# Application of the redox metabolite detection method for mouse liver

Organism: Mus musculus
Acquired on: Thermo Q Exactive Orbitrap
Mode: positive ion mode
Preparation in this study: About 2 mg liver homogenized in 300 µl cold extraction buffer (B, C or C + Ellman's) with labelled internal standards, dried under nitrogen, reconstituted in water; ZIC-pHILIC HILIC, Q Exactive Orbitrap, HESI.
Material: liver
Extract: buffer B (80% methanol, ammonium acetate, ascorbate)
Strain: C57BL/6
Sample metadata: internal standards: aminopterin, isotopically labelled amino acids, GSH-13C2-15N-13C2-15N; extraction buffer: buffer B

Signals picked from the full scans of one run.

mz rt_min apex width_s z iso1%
125.060 15.38 2.1e4 27 - -
177.212 15.43 3.0e4 195 - -
168.138 15.43 3.0e4 305 - -
156.102 15.43 2.7e4 59 - -
136.076 15.43 2.3e4 36 - -
112.076 15.43 2.0e4 26 - -
125.037 15.43 1.9e4 23 - -
177.142 15.45 1.3e5 86 - -
211.169 15.45 2.9e4 118 - -
87.044 15.45 2.8e4 103 - -
195.138 15.45 2.5e4 17 - -
708.487 15.45 2.2e4 9 - -
188.129 15.45 2.2e4 8 - -
99.080 15.45 2.0e4 23 - -
99.055 15.45 2.0e4 11 - -
252.123 15.48 3.2e4 81 - -
215.164 15.48 2.9e4 35 - -
133.101 15.48 2.2e4 30 - -
230.175 15.48 1.9e4 26 - -
342.139 15.50 1.1e5 14 - -
162.113 15.50 6.7e4 8 - -
208.118 15.50 6.0e4 12 - -
323.144 15.50 4.5e4 12 - -
132.077 15.50 4.4e4 24 - -
309.129 15.50 3.6e4 9 - -
142.086 15.50 2.6e4 290 - -
438.841 15.50 2.5e4 18 - -
340.882 15.50 2.1e4 15 - -
104.107 15.53 3.1e4 63 - -
468.389 15.53 2.5e4 27 - -
239.128 15.53 2.2e4 41 - -
157.086 15.53 2.1e4 17 - -
189.149 15.55 2.2e4 15 - -
176.136 15.55 2.0e4 44 - -
261.946 15.55 1.9e4 12 - -
302.869 15.58 2.5e4 42 - -
166.087 15.58 2.3e4 12 - -
98.984 15.60 4.2e4 26 - -
476.394 15.60 2.2e4 26 - -
612.181 15.63 2.6e4 81 - -
224.084 15.63 2.3e4 39 - -
212.164 15.63 1.9e4 38 - -
139.018 15.65 1.3e5 14 - -
177.086 15.65 3.5e4 193 - -
126.091 15.65 2.5e4 128 - -
192.160 15.65 2.5e4 23 - -
408.272 15.65 2.1e4 20 - -
147.076 15.68 2.7e4 20 - -
335.907 15.68 2.4e4 24 - -
139.018 15.73 1.2e5 9 - -
664.462 15.73 2.5e4 65 - -
139.087 15.73 2.1e4 20 - -
164.136 15.75 2.2e4 8 - -
218.896 15.78 4.2e4 48 - -
163.112 15.78 1.9e4 26 - -
177.157 15.80 1.0e5 33 - -
125.037 15.80 2.2e4 32 - -
336.310 15.80 2.2e4 9 - -
108.044 15.80 2.0e4 23 - -
124.059 15.83 2.6e4 152 - -
167.154 15.83 2.4e4 42 - -
238.898 15.83 1.9e4 53 - -
251.978 15.85 2.5e4 21 - -
124.041 15.85 2.1e4 47 - -
137.096 15.85 2.1e4 17 - -
342.861 15.88 2.6e4 14 - -
251.070 15.88 2.5e4 106 - -
182.009 15.88 2.0e4 20 - -
230.175 15.90 2.5e4 101 - -
145.170 15.93 3.3e4 33 - -
88.112 15.93 2.6e4 21 - -
180.964 15.93 2.4e4 15 - -
138.091 15.95 3.7e4 158 - -
173.165 15.95 3.2e4 205 - -
189.149 15.95 2.6e4 8 - -
214.180 15.95 2.4e4 127 - -
570.457 15.95 2.0e4 45 - -
378.874 15.98 2.6e4 26 - -
125.038 15.98 2.2e4 17 - -
300.923 15.98 2.2e4 14 - -
223.096 15.98 2.1e4 74 - -
305.268 15.98 2.0e4 39 - -
394.352 15.98 2.0e4 15 - -
476.394 16.08 2.7e4 32 - -
215.164 16.08 2.3e4 20 - -
215.974 16.08 2.0e4 18 - -
234.149 16.11 2.0e4 26 - -
118.065 16.11 2.0e4 18 - -
759.221 16.16 2.9e4 47 - -
193.159 16.16 2.4e4 12 - -
221.074 16.16 2.2e4 12 - -
146.081 16.18 2.0e4 9 - -
151.075 16.18 2.0e4 27 - -
170.118 16.21 2.2e4 42 - -
123.081 16.21 2.2e4 66 - -
161.092 16.21 2.0e4 24 - -
99.080 16.23 2.0e4 18 - -
180.044 16.23 2.0e4 20 - -
177.157 16.26 1.2e5 38 - -
452.881 16.26 3.0e4 65 - -
96.044 16.26 2.7e4 128 - -
465.377 16.26 2.3e4 14 - -
424.363 16.26 2.0e4 23 - -
445.120 16.28 3.2e4 42 - -
685.202 16.28 2.9e4 84 - -
166.086 16.28 2.6e4 66 - -
314.147 16.28 2.1e4 20 - -
539.163 16.28 2.1e4 9 - -
164.107 16.28 1.9e4 15 - -
415.211 16.31 2.2e4 23 - -
708.487 16.31 2.0e4 29 - -
100.039 16.31 1.9e4 6 - -
193.123 16.31 1.9e4 20 - -
317.149 16.33 2.3e4 48 - -
98.984 16.36 4.7e4 54 - -
212.165 16.36 2.2e4 15 - -
125.037 16.36 1.9e4 15 - -
181.122 16.38 2.7e4 56 - -
476.198 16.38 1.9e4 30 - -
137.046 16.41 2.8e4 26 - -
570.456 16.41 2.4e4 15 - -
177.113 16.41 2.1e4 27 - -
342.139 16.43 1.1e5 6 - -
204.123 16.43 1.0e5 8 - -
162.112 16.43 8.5e4 8 - -
364.121 16.43 8.2e4 8 - -
319.150 16.43 8.0e4 11 - -
208.118 16.43 7.8e4 9 - -
323.144 16.43 6.0e4 8 - -
258.110 16.43 5.0e4 17 - -
309.129 16.43 4.8e4 21 - -
305.134 16.43 3.7e4 23 - -
204.087 16.43 2.6e4 38 - -
124.041 16.43 2.3e4 11 - -
200.201 16.43 2.2e4 30 - -
139.018 16.46 1.4e5 20 - -
173.092 16.46 5.5e4 8 - -
448.290 16.46 3.0e4 89 - -
120.102 16.46 2.7e4 155 - -
348.070 16.46 2.3e4 26 - -
111.055 16.46 2.3e4 38 - -
550.217 16.48 2.6e4 275 - -
394.352 16.48 2.2e4 15 - -
400.856 16.48 2.0e4 38 - -
189.149 16.51 2.3e4 27 - -
231.159 16.51 2.3e4 27 - -
108.044 16.51 2.0e4 18 - -
350.326 16.53 2.2e4 45 - -
612.181 16.56 2.4e4 24 - -
215.164 16.56 2.2e4 57 - -
194.154 16.56 2.0e4 59 - -
184.133 16.56 1.9e4 36 - -
177.141 16.58 1.2e5 44 - -
139.050 16.58 6.2e4 77 - -
238.180 16.58 2.6e4 261 - -
221.074 16.58 2.1e4 20 - -
232.154 16.58 2.1e4 21 - -
180.964 16.61 2.2e4 14 - -
180.044 16.63 2.3e4 29 - -
239.128 16.66 2.6e4 62 - -
157.086 16.66 2.3e4 71 - -
124.076 16.66 2.2e4 30 - -
453.902 16.68 2.5e4 36 - -
164.107 16.68 2.1e4 75 - -
758.219 16.71 3.1e4 367 - -
250.994 16.71 2.5e4 63 - -
125.038 16.71 2.2e4 11 - -
300.923 16.73 2.6e4 44 - -
74.098 16.76 5.1e4 20 - -
468.389 16.76 2.4e4 23 - -
224.084 16.76 2.3e4 26 - -
193.159 16.78 2.8e4 51 - -
90.055 16.78 2.3e4 30 - -
212.164 16.78 2.3e4 54 - -
99.080 16.81 2.3e4 41 - -
195.974 16.81 2.3e4 57 - -
302.868 16.81 2.1e4 35 - -
760.218 16.81 2.0e4 29 - -
163.079 16.81 1.9e4 14 - -
125.038 16.83 3.0e4 17 - -
185.092 16.83 3.0e4 170 - -
405.300 16.83 2.4e4 65 - -
444.332 16.83 2.1e4 60 - -
424.363 16.83 1.9e4 17 - -
130.933 16.86 4.5e4 381 - -
280.983 16.86 4.5e4 161 - -
375.937 16.88 5.4e4 169 - -
98.984 16.88 4.2e4 24 - -
84.044 16.88 2.0e4 54 - -
323.145 16.91 1.3e5 6 - -
139.050 16.91 6.5e4 125 - -
293.134 16.91 4.9e4 23 - -
314.147 16.91 2.2e4 30 - -
230.140 16.91 1.9e4 15 - -
159.065 16.94 2.2e4 47 - -
75.094 16.94 1.9e4 26 - -
177.141 16.96 1.0e5 59 - -
322.295 16.96 2.6e4 195 - -
137.096 16.96 2.2e4 12 - -
570.457 16.96 2.0e4 14 - -
